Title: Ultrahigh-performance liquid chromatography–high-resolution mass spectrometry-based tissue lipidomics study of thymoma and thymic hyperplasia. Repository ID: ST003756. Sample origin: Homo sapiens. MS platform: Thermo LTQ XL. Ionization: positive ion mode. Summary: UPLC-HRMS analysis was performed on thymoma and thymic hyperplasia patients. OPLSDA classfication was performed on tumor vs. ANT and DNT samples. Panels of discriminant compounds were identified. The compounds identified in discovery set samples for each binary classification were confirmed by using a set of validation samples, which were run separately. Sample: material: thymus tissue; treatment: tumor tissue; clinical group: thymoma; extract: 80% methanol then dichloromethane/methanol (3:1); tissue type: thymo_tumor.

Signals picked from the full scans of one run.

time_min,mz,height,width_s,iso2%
6.83,808.512,2.0e4,18,-
6.83,808.521,1.8e4,27,-
6.85,758.526,7.9e4,4,-
6.85,732.590,1.6e4,7,-
6.86,200.097,2.8e4,4,-
6.86,757.557,1.2e4,10,-
6.88,705.617,4.3e4,11,-
6.88,100.735,2.7e4,9,-
6.88,783.521,2.2e4,5,-
6.88,808.644,2.2e4,16,-
6.88,769.595,1.3e4,13,-
6.89,930.605,1.0e5,15,18
6.89,782.538,1.0e5,5,-
6.89,808.549,6.3e4,14,-
6.89,759.614,6.1e4,6,-
6.89,904.628,5.9e4,13,-
6.89,904.554,5.8e4,11,-
6.89,705.561,3.4e4,11,-
6.89,808.631,3.3e4,15,-
6.89,628.537,3.2e4,12,-
6.89,740.548,2.6e4,11,-
6.92,842.625,2.6e4,13,-
6.92,392.287,1.9e4,49,-
6.92,226.151,1.3e4,12,-
6.94,627.534,6.1e4,11,-
6.94,887.563,5.7e4,15,-
6.94,759.676,1.7e4,14,-
6.94,524.502,1.6e4,9,-
6.94,632.524,1.4e4,11,-
6.95,782.541,5.1e4,5,-
6.95,904.560,3.9e4,10,-
6.95,904.540,3.2e4,9,-
6.95,758.467,3.0e4,14,-
6.95,810.639,2.5e4,12,-
6.95,758.720,2.4e4,11,-
6.95,732.534,2.1e4,9,-
6.97,690.543,8.5e4,12,-
6.97,758.492,5.0e4,10,-
6.97,758.657,4.4e4,8,-
6.97,808.551,4.1e4,11,-
6.97,810.568,3.7e4,5,-
6.97,758.803,1.8e4,7,-
6.97,758.401,1.5e4,8,-
6.97,758.320,1.4e4,12,-
6.98,759.543,8.7e4,10,-
6.98,758.351,2.1e4,11,-
6.98,810.526,1.7e4,5,-
6.98,386.354,1.6e4,13,-
6.98,618.413,1.5e4,12,-
6.98,928.590,1.3e4,6,-
7.00,758.387,2.5e4,6,-
7.01,758.643,7.4e4,11,-
7.01,758.702,3.2e4,17,-
7.01,813.623,2.3e4,13,-
7.01,957.525,1.6e4,14,-
7.01,627.458,1.3e4,11,-
7.02,758.519,5.0e4,20,-
7.02,766.519,3.8e4,6,-
7.02,966.264,1.9e4,9,-
7.02,909.546,1.8e4,18,-
7.02,932.621,1.7e4,11,-
7.04,198.230,6.0e4,11,-
7.04,758.496,4.3e4,11,-
7.04,200.091,3.3e4,5,-
7.04,756.556,1.9e4,22,-
7.04,808.661,1.5e4,13,-
7.04,315.518,1.5e4,8,-
7.04,241.568,1.4e4,8,-
7.04,903.578,1.4e4,40,-
7.05,758.545,1.3e5,11,-
7.05,429.453,2.8e4,9,-
7.05,705.607,2.5e4,7,-
7.05,625.489,2.0e4,15,-
7.05,627.500,1.3e4,12,-
7.07,792.608,3.8e4,6,-
7.07,784.767,2.3e4,15,-
7.07,191.646,2.0e4,11,-
7.07,690.506,1.6e4,34,-
7.07,784.902,1.5e4,10,-
7.08,200.095,4.2e4,14,-
7.08,731.608,1.5e4,10,-
7.10,784.539,8.8e4,11,-
7.10,766.610,7.2e4,11,40
7.10,810.573,2.7e4,6,-
7.10,784.398,1.9e4,16,-
7.10,174.160,1.4e4,18,-
7.10,315.510,1.3e4,9,-
7.10,718.563,1.3e4,18,-
7.11,785.564,1.3e5,13,-
7.11,844.619,2.4e4,8,-
7.11,758.465,1.9e4,11,-
7.13,762.528,1.2e5,20,-
7.13,196.149,5.4e4,20,-
7.13,776.550,3.2e4,14,-
7.13,794.610,3.1e4,9,-
7.13,800.371,2.7e4,10,-
7.13,196.400,2.7e4,17,-
7.13,795.596,2.6e4,11,-
7.13,822.538,2.2e4,15,-
7.13,784.917,1.8e4,8,-
7.13,784.378,1.8e4,9,-
7.13,214.090,1.3e4,22,-
7.14,198.233,6.0e4,4,-
7.14,785.653,4.0e4,12,-
7.14,784.797,2.4e4,15,-
7.14,338.331,1.2e4,8,-
7.16,784.506,7.8e4,9,-
7.16,785.541,5.2e4,13,-
7.16,785.510,3.7e4,10,-
7.16,784.841,1.6e4,10,-
7.17,784.651,8.3e4,17,-
7.17,810.558,3.9e4,12,-
7.17,784.350,2.4e4,11,-
7.17,785.466,1.9e4,10,-
7.17,704.595,1.8e4,14,-
7.17,758.454,1.5e4,8,-
7.19,758.547,1.2e5,9,-
7.19,784.491,6.3e4,11,-
7.19,784.692,5.6e4,12,-
7.19,784.673,4.8e4,16,-
7.19,763.531,4.7e4,26,-
7.19,786.570,2.8e4,7,-
7.19,170.066,1.9e4,8,-
7.19,785.750,1.3e4,4,-
7.20,785.476,2.3e4,13,-
7.20,818.566,2.1e4,7,-
7.20,575.479,1.6e4,10,-
7.20,759.639,1.5e4,14,-
7.20,834.630,1.5e4,7,-
7.20,575.468,1.4e4,5,-
7.20,845.623,1.4e4,11,-
7.21,784.482,4.2e4,9,-
7.21,784.458,3.4e4,19,-
7.21,810.655,2.8e4,11,-
7.21,785.664,2.7e4,4,-
7.21,814.611,2.6e4,12,-
7.21,810.683,2.5e4,14,-
7.21,708.602,1.3e4,14,-
7.23,810.526,2.6e4,13,-
7.23,766.612,2.5e4,6,-
7.23,797.605,2.4e4,7,-
7.24,784.682,3.7e4,7,-
7.24,799.592,2.9e4,11,-
7.24,125.986,1.5e4,4,-
7.24,784.908,1.4e4,9,-
7.24,742.512,1.2e4,11,-
7.26,782.545,3.0e4,19,-
7.26,784.708,2.8e4,19,-
7.26,429.434,2.1e4,11,-
7.26,758.684,1.3e4,8,-
7.27,782.596,2.7e4,17,-
7.27,811.654,1.9e4,9,-
7.27,778.539,1.6e4,11,-
7.29,138.055,4.7e4,17,-
7.29,811.575,3.3e4,16,-
7.29,810.670,3.2e4,13,-
7.29,813.566,3.1e4,10,-
7.29,785.647,2.7e4,7,-
7.29,202.653,2.0e4,15,-
7.30,613.180,4.7e4,10,-
7.30,690.543,3.1e4,14,-
7.30,810.542,2.6e4,7,-
7.30,682.541,2.4e4,12,-
7.30,816.572,1.7e4,11,-
7.32,966.221,1.8e4,12,-
7.32,137.045,1.3e4,7,-
7.33,238.144,2.0e4,15,-
7.33,618.384,1.6e4,10,-
7.36,785.554,3.7e4,19,-
7.36,200.093,3.3e4,4,-
7.38,768.546,7.2e4,20,-
7.38,790.570,3.8e4,13,-
7.38,784.636,3.5e4,16,-
7.38,796.631,3.0e4,7,-
7.38,705.609,1.9e4,11,-
7.38,766.618,1.5e4,9,-
7.39,768.518,5.5e4,6,-
7.39,177.034,5.0e4,21,-
7.39,768.646,4.0e4,16,-
7.39,768.412,1.7e4,7,-
7.41,198.227,5.0e4,4,-
7.41,792.608,3.7e4,8,-
7.41,785.562,3.5e4,19,-
7.41,807.636,2.4e4,15,-
7.41,800.369,1.9e4,4,-
7.41,125.986,1.5e4,26,-
7.41,732.573,1.3e4,11,-
7.42,769.549,3.2e4,4,-
7.42,795.570,3.0e4,4,-
7.42,800.557,2.9e4,13,-
7.42,748.547,2.0e4,16,-
7.44,192.150,3.0e4,15,-
7.44,429.426,2.1e4,8,-
7.44,184.170,1.3e4,17,-
7.45,768.679,3.3e4,12,-
7.45,702.588,3.2e4,11,-
7.45,768.495,2.9e4,10,-
7.45,837.640,2.9e4,7,-
7.45,794.699,2.8e4,14,-
7.45,794.506,2.7e4,10,-
